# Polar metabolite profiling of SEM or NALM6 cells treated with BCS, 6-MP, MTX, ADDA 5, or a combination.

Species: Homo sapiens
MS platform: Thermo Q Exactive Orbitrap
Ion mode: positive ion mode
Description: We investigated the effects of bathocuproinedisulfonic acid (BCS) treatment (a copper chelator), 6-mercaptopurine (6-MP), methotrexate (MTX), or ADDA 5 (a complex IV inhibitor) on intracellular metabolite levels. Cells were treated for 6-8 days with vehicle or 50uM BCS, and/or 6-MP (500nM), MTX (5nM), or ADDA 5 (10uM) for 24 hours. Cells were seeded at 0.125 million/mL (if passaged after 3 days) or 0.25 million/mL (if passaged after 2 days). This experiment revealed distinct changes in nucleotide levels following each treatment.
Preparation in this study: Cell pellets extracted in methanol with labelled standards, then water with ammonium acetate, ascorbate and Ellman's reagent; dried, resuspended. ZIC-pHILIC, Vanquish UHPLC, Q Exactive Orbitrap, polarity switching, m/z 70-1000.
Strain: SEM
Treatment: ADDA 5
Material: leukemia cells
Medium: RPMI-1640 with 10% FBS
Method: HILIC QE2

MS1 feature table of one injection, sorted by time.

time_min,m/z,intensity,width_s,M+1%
11.98,199.108,1.7e5,82,-
12.00,619.165,4.9e5,15,22
12.00,338.071,4.7e5,31,-
12.03,485.125,1.7e5,27,-
12.03,259.092,1.5e5,16,-
12.03,203.150,1.5e5,15,-
12.05,265.066,3.9e5,16,-
12.08,388.048,4.1e5,22,-
12.08,344.060,1.9e5,48,-
12.10,115.039,2.0e5,34,-
12.10,706.225,1.8e5,40,-
12.13,126.055,1.1e6,36,-
12.13,144.066,9.6e5,40,-
12.13,190.119,6.8e5,51,8
12.13,467.114,3.0e5,64,22
12.15,475.083,4.8e5,48,21
12.18,603.142,5.0e5,18,29
12.18,352.087,4.6e5,77,-
12.18,245.077,2.9e5,13,-
12.18,249.072,2.7e5,12,-
12.18,333.056,1.6e5,21,-
12.18,618.198,1.6e5,55,-
12.18,705.938,1.5e5,27,-
12.20,635.107,1.9e5,21,32
12.23,617.822,2.4e5,9,-
12.25,716.982,2.0e5,12,-
12.25,364.051,1.5e5,19,-
12.25,266.134,1.5e5,57,-
12.28,506.944,1.4e6,16,23
12.28,502.002,1.2e6,15,12
12.28,547.972,9.5e5,16,25
12.28,444.031,4.9e5,30,-
12.28,523.972,2.5e5,20,27
12.28,505.095,1.6e5,33,-
12.30,320.108,4.5e5,15,-
12.30,386.081,3.4e5,15,-
12.35,384.077,4.9e5,42,13
12.35,264.082,1.7e5,15,-
12.38,320.061,8.4e5,17,14
12.40,245.040,2.8e5,15,-
12.40,176.995,1.5e5,15,-
12.43,337.135,3.9e5,26,-
12.43,305.061,2.0e5,15,-
12.43,227.030,1.5e5,15,-
12.48,345.056,2.1e5,17,-
12.48,215.016,1.8e5,15,-
12.53,606.085,2.0e5,14,-
12.53,385.048,1.7e5,15,-
12.55,396.077,1.8e5,38,-
12.58,362.083,1.4e6,15,14
12.60,505.960,7.4e5,18,29
12.60,461.104,6.1e5,18,16
12.63,483.992,1.5e6,18,11
12.63,621.318,1.8e5,39,-
12.63,546.988,1.7e5,14,-
12.63,501.097,1.6e5,17,-
12.68,249.024,1.8e5,15,-
12.70,361.040,7.2e5,20,16
12.70,398.092,1.9e5,86,-
12.73,383.022,3.4e5,18,14
12.73,709.791,3.1e5,41,-
12.73,378.066,2.2e5,29,-
12.73,266.050,1.6e5,15,-
12.73,335.072,1.6e5,17,-
12.73,621.192,1.5e5,50,-
12.75,710.077,3.8e5,56,-
12.75,248.040,3.0e5,17,-
12.75,493.094,2.7e5,35,-
12.78,306.093,1.5e6,14,11
12.78,328.075,8.1e5,14,10
12.78,263.087,7.3e5,14,10
12.78,319.066,4.4e5,105,-
12.78,709.934,3.8e5,54,-
12.78,828.089,3.0e5,24,79
12.78,337.076,2.3e5,110,-
12.78,280.114,2.0e5,15,-
12.80,520.105,5.0e5,21,20
12.80,993.707,1.7e5,24,-
12.83,403.061,6.7e5,15,16
12.83,359.058,3.6e5,62,-
12.83,243.965,3.4e5,20,-
12.83,425.043,2.9e5,14,20
12.83,542.087,1.8e5,18,-
12.85,828.256,2.4e5,27,-
12.85,392.082,2.2e5,20,-
12.88,485.053,2.7e5,18,-
12.88,507.110,1.7e5,36,-
12.88,993.507,1.5e5,33,-
12.90,480.098,4.3e5,20,18
12.90,710.220,2.8e5,68,-
12.90,360.054,1.7e5,17,-
12.90,710.363,1.6e5,36,-
12.93,407.043,6.4e5,18,13
12.93,402.087,6.4e5,35,12
12.93,424.101,3.7e5,14,22
12.93,827.922,1.5e5,41,-
12.95,463.071,2.5e5,18,18
12.95,321.045,2.3e5,27,-
12.98,333.093,8.5e5,14,14
13.00,510.121,2.8e5,14,21
13.00,536.007,1.8e5,23,-
13.03,334.077,7.0e5,12,15
13.03,621.443,1.6e5,15,-
13.05,406.059,2.5e5,56,-
13.08,133.097,5.6e5,18,-
13.08,116.071,3.7e5,20,-
13.20,339.055,1.6e5,15,-
13.28,523.998,1.5e6,18,11
13.28,545.965,5.1e5,20,26
13.28,171.029,2.6e5,18,-
13.28,563.977,1.7e5,20,24
13.28,341.048,1.5e5,17,-
13.30,345.045,1.5e6,17,14
13.30,317.050,3.2e5,17,15
13.30,327.034,3.1e5,15,15
13.30,586.994,2.3e5,21,29
13.30,278.134,2.2e5,32,-
13.30,405.009,1.9e5,14,-
13.33,380.082,8.6e5,15,13
13.33,401.011,4.9e5,17,19
13.33,482.114,3.7e5,17,20
13.33,386.071,2.7e5,18,15
13.33,230.114,1.9e5,52,-
13.33,358.076,1.9e5,18,-
13.33,153.018,1.9e5,17,-
13.43,347.072,1.3e6,15,11
13.43,369.054,3.2e5,14,-
13.46,286.055,1.7e5,17,-
13.51,520.105,7.9e5,21,22
13.51,161.129,2.7e5,23,-
13.51,144.102,2.0e5,21,-
13.53,366.066,1.0e6,20,13
13.56,371.022,5.8e5,17,15
13.56,188.176,5.6e5,123,10
13.56,331.029,2.8e5,18,16
13.58,525.084,1.8e5,23,21
13.86,621.151,3.6e5,24,25
13.94,157.170,2.4e5,136,-
13.94,474.085,2.2e5,53,-
13.99,347.072,6.6e5,15,15
14.04,360.032,1.5e6,14,17
14.04,276.071,1.1e6,14,10
14.04,194.045,1.0e6,12,9
14.04,286.055,7.8e5,14,12
14.04,212.055,7.4e5,14,10
14.04,441.135,3.8e5,14,16
14.04,464.007,2.0e5,15,-
14.04,166.050,1.6e5,12,-
14.07,203.103,8.0e5,58,9
14.07,258.061,5.2e5,14,12
14.07,246.181,4.7e5,20,-
14.07,240.050,2.2e5,14,-
14.07,687.109,1.9e5,11,-
14.07,84.044,1.8e5,37,-
14.09,155.127,1.6e6,6,-
14.09,366.040,7.0e5,15,13
14.09,388.022,1.7e5,15,-
14.17,248.124,1.6e5,92,-
14.22,130.086,9.9e5,21,7
14.22,403.048,1.5e5,24,-
14.25,147.113,9.4e5,20,6
14.25,154.124,1.6e5,20,-
14.27,177.109,1.5e5,18,-
14.40,507.055,1.8e5,20,18
14.58,74.096,8.3e5,290,-
14.60,175.109,2.1e5,27,-
14.60,603.141,1.8e5,20,30
14.60,371.022,1.8e5,15,-
14.63,366.066,2.2e5,21,17
14.63,70.065,1.8e5,9,-
14.71,149.023,1.3e6,38,-
14.71,74.096,8.4e5,11,-
14.73,175.125,2.6e5,20,-
14.73,138.105,2.3e5,6,-
14.76,179.090,1.5e5,21,-
14.78,130.098,7.8e5,26,8
14.78,219.083,3.7e5,21,-
14.78,184.130,3.4e5,26,-
14.78,167.104,3.4e5,26,-
14.81,158.093,1.2e6,27,7
14.81,176.116,8.2e5,26,-
14.81,197.101,7.8e5,23,-
14.81,175.113,3.6e5,26,-
14.81,207.109,3.3e5,23,-
14.81,116.071,2.8e5,30,-
14.81,70.065,2.8e5,21,-
14.81,229.091,1.5e5,18,-
14.83,175.111,4.3e5,27,-
14.83,185.119,1.7e5,27,-
14.86,184.124,9.0e5,26,-
14.88,800.118,2.4e5,18,-
14.91,138.105,2.7e5,18,-
14.91,185.136,1.6e5,24,-
14.96,543.047,1.9e5,20,-
14.98,521.064,7.3e5,20,21
15.01,161.096,1.8e5,480,-
15.03,518.089,1.6e5,21,24
15.11,149.023,1.2e6,8,-
15.11,159.077,2.6e5,41,-
15.45,120.066,4.4e5,187,-
